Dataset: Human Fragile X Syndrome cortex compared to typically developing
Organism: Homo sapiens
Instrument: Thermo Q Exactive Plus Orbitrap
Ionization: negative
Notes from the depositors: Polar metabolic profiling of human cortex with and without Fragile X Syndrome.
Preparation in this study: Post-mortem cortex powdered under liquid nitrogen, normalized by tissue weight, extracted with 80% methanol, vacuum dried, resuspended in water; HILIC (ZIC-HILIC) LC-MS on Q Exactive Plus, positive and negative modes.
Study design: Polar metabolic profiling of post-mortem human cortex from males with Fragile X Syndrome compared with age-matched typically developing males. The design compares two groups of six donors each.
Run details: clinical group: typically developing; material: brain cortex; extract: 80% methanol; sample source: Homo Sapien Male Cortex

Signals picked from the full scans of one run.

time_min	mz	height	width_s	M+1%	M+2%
6.39	124.986	1.6e5	7	-	-
6.39	134.035	1.3e5	14	-	-
6.39	131.035	1.2e5	12	-	-
6.39	136.051	1.1e5	12	-	-
6.39	133.051	1.1e5	14	-	-
6.39	105.045	9.6e4	32	-	-
6.39	118.040	9.5e4	29	-	-
6.39	81.044	8.6e4	27	-	-
6.39	82.040	7.7e4	16	-	-
6.39	175.062	7.5e4	12	-	-
6.39	107.024	6.6e4	9	-	-
6.39	172.062	6.5e4	4	-	-
6.39	124.945	6.0e4	10	-	-
6.39	93.008	4.6e4	13	-	-
6.39	99.019	4.5e4	6	-	-
6.39	202.073	4.5e4	9	-	-
6.39	158.045	3.9e4	17	-	-
6.39	125.005	3.8e4	9	-	-
6.39	125.037	3.7e4	7	-	-
6.41	88.039	2.1e5	9	-	-
6.41	369.061	1.7e5	14	12	7
6.41	146.081	6.2e4	22	-	-
6.44	124.997	1.3e5	13	-	-
6.44	185.092	1.2e5	35	-	-
6.44	278.029	6.5e4	12	-	-
6.44	223.028	4.3e4	19	-	-
6.44	439.936	3.8e4	4	-	-
6.46	121.028	2.8e5	17	-	-
6.46	299.007	6.9e4	10	-	-
6.46	359.077	5.0e4	13	-	-
6.46	279.021	5.0e4	8	-	-
6.46	138.019	4.5e4	60	-	-
6.46	124.998	4.4e4	6	-	-
6.46	168.049	4.2e4	59	-	-
6.46	265.044	3.9e4	16	-	-
6.46	187.061	3.8e4	14	-	-
6.49	130.040	1.2e5	23	-	-
6.49	157.051	1.0e5	20	-	-
6.49	124.995	1.0e5	7	-	-
6.49	155.045	9.7e4	23	-	-
6.49	189.087	8.1e4	25	-	-
6.49	189.077	6.2e4	12	-	-
6.49	198.078	5.7e4	19	-	-
6.49	177.077	4.6e4	13	-	-
6.49	164.115	4.2e4	111	-	-
6.49	116.034	4.1e4	14	-	-
6.49	173.046	3.9e4	6	-	-
6.51	165.076	2.3e5	17	-	-
6.51	123.044	1.9e5	407	-	-
6.51	127.075	5.1e4	92	-	-
6.54	303.060	9.5e4	26	-	-
6.54	228.993	7.4e4	20	-	-
6.54	125.096	5.8e4	33	-	-
6.54	113.023	4.5e4	33	-	-
6.56	213.000	1.2e5	26	-	-
6.56	151.015	1.1e5	20	-	-
6.56	116.066	6.6e4	6	-	-
6.56	151.012	6.5e4	6	-	-
6.56	417.078	6.4e4	14	23	-
6.56	141.091	5.3e4	111	-	-
6.56	88.996	3.6e4	29	-	-
6.56	366.050	8.6e4	17	-	-
6.58	153.029	3.3e5	24	-	-
6.58	784.151	8.5e4	27	-	-
6.58	327.092	7.6e4	17	20	-
6.58	233.078	7.1e4	13	-	-
6.58	478.122	6.4e4	10	-	-
6.58	117.068	4.0e4	14	-	-
6.58	365.999	4.0e4	17	-	-
6.61	151.018	3.3e5	12	-	-
6.61	145.051	2.7e5	4	-	-
6.61	83.024	2.6e5	6	-	-
6.61	121.040	2.2e5	26	-	-
6.61	344.067	1.8e5	16	11	9
6.61	95.979	1.5e5	127	-	-
6.61	148.051	1.5e5	6	-	-
6.61	136.051	1.3e5	6	-	-
6.61	121.051	1.2e5	6	-	-
6.61	157.051	1.1e5	6	-	-
6.61	122.035	1.1e5	6	-	-
6.61	130.040	1.0e5	6	-	-
6.61	77.968	8.6e4	95	-	-
6.61	151.043	6.7e4	12	-	-
6.61	188.981	5.9e4	24	-	-
6.61	413.124	5.2e4	18	-	-
6.61	206.983	4.8e4	17	-	-
6.61	194.905	4.6e4	37	-	-
6.61	150.018	4.2e4	19	-	-
6.61	199.133	3.9e4	33	-	-
6.61	131.070	3.8e4	27	-	-
6.63	173.056	1.9e5	16	-	-
6.63	150.965	1.0e5	14	-	-
6.63	171.040	3.7e4	20	-	-
6.63	124.039	3.7e4	42	-	-
6.64	347.024	1.1e5	16	-	-
6.66	215.103	1.7e5	26	-	-
6.66	341.016	9.5e4	17	13	-
6.66	191.005	4.0e4	19	-	-
6.68	121.028	2.9e5	14	-	-
6.68	232.082	1.8e5	17	10	-
6.68	308.099	9.6e4	16	-	-
6.68	477.218	6.1e4	22	-	-
6.68	109.022	3.9e4	22	-	-
6.70	305.029	1.6e5	13	11	-
6.70	78.958	1.1e5	26	-	-
6.70	279.099	9.6e4	27	-	-
6.70	225.099	9.2e4	26	-	-
6.70	327.012	6.6e4	14	-	-
6.70	133.015	5.4e4	23	-	-
6.70	116.927	5.1e4	55	-	-
6.70	362.114	5.1e4	17	-	-
6.70	236.060	4.6e4	12	-	-
6.70	118.075	4.3e4	14	-	-
6.70	372.971	4.1e4	22	11	-
6.70	374.086	3.8e4	14	-	-
6.70	478.082	3.7e4	14	31	-
6.70	206.163	3.6e4	71	-	-
6.73	115.075	3.0e5	260	-	-
6.73	434.118	7.5e4	14	-	-
6.73	151.039	6.8e4	13	-	-
6.75	109.040	3.7e5	16	-	-
6.75	145.051	2.9e5	11	-	-
6.75	83.024	2.5e5	11	-	-
6.75	171.067	1.8e5	7	-	-
6.75	121.051	1.8e5	6	-	-
6.75	157.051	1.5e5	14	-	-
6.75	131.035	1.5e5	6	-	-
6.75	92.024	1.3e5	6	-	-
6.75	150.066	8.6e4	16	-	-
6.75	345.023	5.5e4	18	-	-
6.75	93.008	4.8e4	13	-	-
6.75	86.023	4.7e4	7	-	-
6.75	95.024	4.4e4	9	-	-
6.75	94.029	3.9e4	19	-	-
6.77	456.100	1.6e5	16	21	-
6.77	219.098	1.1e5	32	-	-
6.77	151.086	8.4e4	10	-	-
6.77	214.021	6.0e4	26	-	-
6.77	463.203	5.8e4	24	-	-
6.77	74.992	4.1e4	4	-	-
6.77	417.182	4.0e4	23	-	-
6.77	436.088	3.8e4	13	14	-
6.80	137.000	1.6e5	20	-	-
6.80	389.158	3.7e4	23	20	-
6.82	196.074	3.5e5	19	-	-
6.82	151.006	8.5e4	7	-	-
6.82	304.067	8.2e4	16	-	-
6.85	151.032	2.5e5	11	-	-
6.85	115.058	2.4e5	10	-	-
6.85	189.077	8.9e4	22	-	-
6.85	151.033	8.7e4	10	-	-
6.85	150.041	8.4e4	19	-	-
6.85	283.080	5.0e4	24	-	-
6.85	162.957	4.9e4	104	-	-
6.85	110.984	3.8e4	22	-	-
6.85	175.115	3.7e4	69	-	-
6.87	227.103	1.3e5	26	-	-
6.87	294.993	5.9e4	28	-	-
6.87	258.075	4.3e4	18	-	-
6.87	189.131	4.1e4	39	-	-
6.88	565.176	6.6e4	14	-	-
6.89	152.001	3.7e5	16	-	-
6.89	187.108	1.5e5	17	-	-
6.89	180.059	1.3e5	9	-	-
6.89	354.083	1.1e5	18	17	-
6.89	231.135	9.0e4	14	-	-
6.89	161.045	6.7e4	30	-	-
6.89	139.006	4.3e4	43	-	-
6.89	216.088	4.0e4	20	-	-
6.89	151.039	3.9e4	10	-	-
6.89	215.092	3.8e4	30	-	-
6.89	336.899	3.8e4	49	-	-
6.92	201.077	4.2e4	27	-	-
6.92	746.250	3.9e4	6	-	-
6.92	374.077	3.8e4	14	-	-
6.92	485.141	1.1e5	12	31	-
6.94	101.023	2.4e5	12	-	-
6.94	377.149	9.5e4	13	17	-
6.94	160.097	8.8e4	16	-	-
6.94	89.026	7.5e4	10	-	-
6.94	213.186	5.5e4	145	-	-
6.94	133.991	4.7e4	20	-	-
6.94	463.159	4.1e4	10	-	-
6.95	317.099	6.6e4	13	10	-
6.97	128.034	3.0e5	46	-	-
6.97	259.130	1.9e5	26	11	-
6.97	145.061	1.6e5	17	-	-
6.97	255.110	1.1e5	32	15	-
6.97	140.071	9.9e4	45	-	-
6.97	265.148	9.3e4	52	-	-
6.97	217.119	8.8e4	13	-	-
6.97	89.020	7.7e4	4	-	-
6.97	168.077	6.3e4	14	-	-
6.97	276.120	5.2e4	13	-	-
6.97	203.051	4.7e4	19	-	-
6.97	442.139	4.6e4	10	-	-
6.97	112.987	4.4e4	22	-	-
6.97	96.008	3.8e4	47	-	-
6.97	245.114	2.7e5	28	12	-
6.97	332.146	4.4e4	26	-	-
6.99	142.998	3.5e5	17	-	-
6.99	121.028	3.1e5	32	-	-
6.99	339.110	2.1e5	12	12	-
6.99	391.155	1.6e5	14	17	-
6.99	405.105	1.3e5	15	-	-
6.99	446.098	1.2e5	15	-	-
6.99	131.034	8.1e4	16	-	-
6.99	161.038	5.2e4	23	-	-
6.99	406.902	4.7e4	19	-	-
6.99	286.970	4.5e4	13	-	-
6.99	272.089	4.0e4	28	-	-
6.99	299.136	3.7e4	20	-	-
6.99	399.097	2.0e5	12	-	-
6.99	586.180	6.8e4	9	31	-
6.99	283.060	5.1e4	10	-	-
6.99	470.201	4.3e4	20	21	-
7.01	71.012	1.5e5	19	-	-
7.01	119.049	1.2e5	16	-	-
7.01	211.083	1.1e5	19	-	-
7.01	212.059	9.4e4	13	-	-
7.01	232.924	9.2e4	16	-	-
7.01	300.040	7.9e4	30	-	-
7.01	237.024	7.5e4	14	-	-
7.01	84.044	6.5e4	17	-	-
7.01	421.079	6.3e4	13	-	-
7.01	277.087	5.3e4	17	21	-
7.01	201.124	4.6e4	17	-	-
7.01	372.094	3.7e4	13	-	-
7.02	332.135	3.1e5	12	17	-
7.02	402.160	7.3e4	15	-	-
7.02	338.115	5.6e4	13	-	-
7.02	486.233	4.7e4	16	-	-
7.04	222.044	3.0e5	16	9	-
7.04	103.039	2.8e5	19	-	-
7.04	163.039	2.4e5	14	-	-
7.04	228.099	2.3e5	14	-	-
7.04	87.007	1.8e5	59	-	-
7.04	351.074	1.5e5	17	-	-
7.04	216.099	1.3e5	17	-	-
7.04	332.016	1.1e5	16	-	-
7.04	218.022	8.1e4	20	-	-
7.04	208.992	7.3e4	16	-	-
7.04	354.117	6.6e4	12	-	-
7.04	181.063	5.2e4	14	-	-
7.04	302.136	5.2e4	22	-	-
7.04	150.022	4.8e4	14	-	-
7.04	400.100	3.9e4	13	-	-
7.04	258.110	4.0e4	21	-	-
7.06	401.157	3.7e5	14	-	-
7.06	175.072	3.2e5	22	-	-
7.06	309.100	2.9e5	12	15	-
7.06	255.035	2.6e5	16	-	-
7.06	264.077	2.0e5	12	13	35
7.06	486.125	1.5e5	13	21	-
7.06	177.040	1.2e5	20	-	-
7.06	119.034	1.0e5	17	-	-
7.06	308.104	8.1e4	12	-	-
7.06	177.057	7.8e4	17	-	-
7.06	410.990	7.0e4	14	-	-
7.06	254.039	6.8e4	17	-	-
7.06	544.228	5.8e4	12	33	-
7.06	202.083	5.8e4	20	-	-
7.06	282.121	5.4e4	17	-	-
7.06	173.957	4.9e4	46	-	-
7.06	245.125	4.2e4	20	-	-
7.06	144.066	3.7e4	22	-	-
7.07	258.056	4.6e4	19	-	-
7.09	205.082	2.4e5	20	-	-
7.09	341.172	2.1e5	15	20	-
7.09	364.119	1.0e5	16	-	-
7.09	131.045	9.1e4	20	-	-
7.09	187.037	9.1e4	17	-	-
7.09	193.017	9.0e4	19	-	-
7.09	442.126	7.7e4	10	-	-
7.09	242.041	6.9e4	22	-	-
7.09	182.070	6.6e4	14	-	-
7.09	350.078	5.1e4	12	-	-
7.09	219.013	3.9e4	16	-	-
7.09	389.093	3.9e4	9	-	-
7.09	414.071	3.7e4	17	-	-
7.09	586.173	4.0e4	6	-	-
7.11	443.122	2.9e5	11	17	-
7.11	136.032	2.4e5	7	-	-
7.11	75.007	1.3e5	9	-	-
7.11	173.042	9.9e4	14	-	-
7.11	89.020	6.6e4	19	-	-
7.11	249.079	3.7e4	17	-	-
7.11	246.109	6.7e4	22	-	-
7.13	190.071	3.2e5	22	8	-
7.13	256.059	1.2e5	27	-	-
7.13	369.120	8.5e4	12	23	-
7.13	242.115	7.6e4	26	-	-
7.13	89.026	6.5e4	16	-	-
7.16	241.094	1.9e5	20	-	-
7.16	146.081	8.0e4	23	-	-
7.16	89.021	7.1e4	14	-	-
7.16	269.070	4.1e4	22	-	-
7.16	133.991	3.6e4	40	-	-
7.16	292.085	4.6e4	12	-	-
7.18	294.088	3.9e5	14	-	-
7.18	135.022	5.4e4	14	-	-
7.18	229.072	4.9e4	29	-	-
7.18	205.028	4.4e4	17	-	-
7.18	215.056	3.9e4	24	-	-
7.18	248.060	3.8e4	23	-	-
7.21	171.077	3.6e5	26	9	-
7.21	154.946	2.1e5	33	-	-
7.21	305.051	8.5e4	17	-	-
7.21	134.035	7.6e4	13	-	-
7.23	132.029	1.4e5	22	-	-
7.23	222.098	1.3e5	17	-	-
7.23	114.018	5.2e4	19	-	-
7.23	427.091	4.4e4	16	-	-
7.23	200.056	4.0e4	22	-	-
7.23	405.096	3.8e4	12	-	-
7.23	373.209	3.7e4	23	-	-
7.25	107.035	3.5e5	14	-	-
7.25	145.051	1.7e5	14	-	-
7.25	136.050	8.4e4	13	-	-
7.25	173.092	7.5e4	17	-	-
7.25	162.066	4.9e4	12	-	-
7.25	167.013	4.1e4	23	-	-
7.26	529.120	1.0e5	16	18	-
7.28	356.120	2.0e5	14	18	-
7.28	135.023	1.3e5	9	-	-
7.28	277.032	3.8e4	20	-	-
7.30	135.033	1.1e5	19	-	-
7.30	293.069	1.0e5	20	-	-
7.30	258.921	5.4e4	31	-	-
7.33	120.056	9.4e4	16	-	-
7.33	122.035	9.1e4	13	-	-
7.33	121.051	8.7e4	13	-	-
7.33	92.024	8.5e4	14	-	-
7.33	157.051	8.2e4	14	-	-
7.33	131.035	7.7e4	6	-	-
7.33	118.040	7.6e4	12	-	-
7.33	147.067	7.5e4	12	-	-
7.33	130.040	7.4e4	13	-	-
7.33	105.045	7.3e4	14	-	-
7.33	110.035	5.3e4	14	-	-
7.33	198.078	5.0e4	10	-	-
7.33	144.056	4.8e4	13	-	-
7.33	107.024	4.8e4	12	-	-
7.33	100.984	4.5e4	49	-	-
7.33	95.024	4.5e4	13	-	-
7.33	160.051	3.7e4	10	-	-
7.33	177.077	3.6e4	9	-	-
7.35	132.056	2.3e5	14	-	-
7.35	367.126	2.1e5	26	21	-
7.35	83.024	1.4e5	14	-	-
7.35	293.049	1.1e5	11	13	-
7.35	148.051	8.9e4	14	-	-
7.35	150.066	5.9e4	14	-	-
7.35	81.044	5.7e4	13	-	-
7.35	201.077	4.1e4	29	-	-
7.37	327.057	2.3e5	17	-	-
7.37	573.084	1.4e5	23	24	4
7.37	287.052	1.3e5	19	17	-
7.37	308.995	4.6e4	20	-	-
7.37	333.995	3.9e4	16	-	-
7.37	189.131	3.9e4	33	-	-
7.37	437.026	3.7e4	18	-	-
7.38	313.024	4.3e4	10	-	-
7.40	170.996	3.5e5	32	-	-
7.40	316.981	2.1e5	19	-	-
7.40	334.992	1.5e5	19	-	-
7.40	287.035	6.7e4	13	-	-
7.40	74.992	5.5e4	45	-	-
7.40	238.007	1.1e5	20	-	-
7.40	394.959	4.7e4	13	19	-
7.42	117.018	2.3e5	30	-	-
7.42	278.057	1.6e5	12	-	-
7.42	90.970	9.6e4	102	-	-
7.42	188.545	7.3e4	20	-	-
7.42	315.985	6.1e4	17	-	-
7.42	198.954	6.0e4	105	-	-
7.42	134.978	4.4e4	9	-	-
7.42	403.062	4.1e4	12	-	-
7.42	157.011	3.8e4	16	-	-
7.43	322.083	1.9e5	13	-	-
7.43	346.056	1.6e5	20	-	-
7.43	594.063	4.7e4	21	-	-
7.45	78.958	9.0e4	9	-	-
7.45	135.044	4.5e4	10	-	-
7.45	135.013	4.0e4	7	-	-
7.45	303.058	2.2e5	12	-	-
7.45	271.040	3.6e4	16	-	-
7.47	103.039	3.0e5	40	-	-
7.47	349.017	4.8e4	13	-	-
7.47	153.091	4.2e4	124	-	-
7.47	389.067	4.1e4	10	14	-
7.47	513.076	1.2e5	12	-	-
7.49	491.094	1.4e5	9	18	-
7.49	305.045	1.0e5	19	-	-
7.49	201.088	8.8e4	30	-	-
7.49	435.054	8.4e4	12	17	-
7.49	496.986	3.9e4	12	-	-
7.50	267.025	2.5e5	15	9	-
7.52	158.045	3.2e5	15	-	-
7.52	152.995	3.1e5	16	-	-
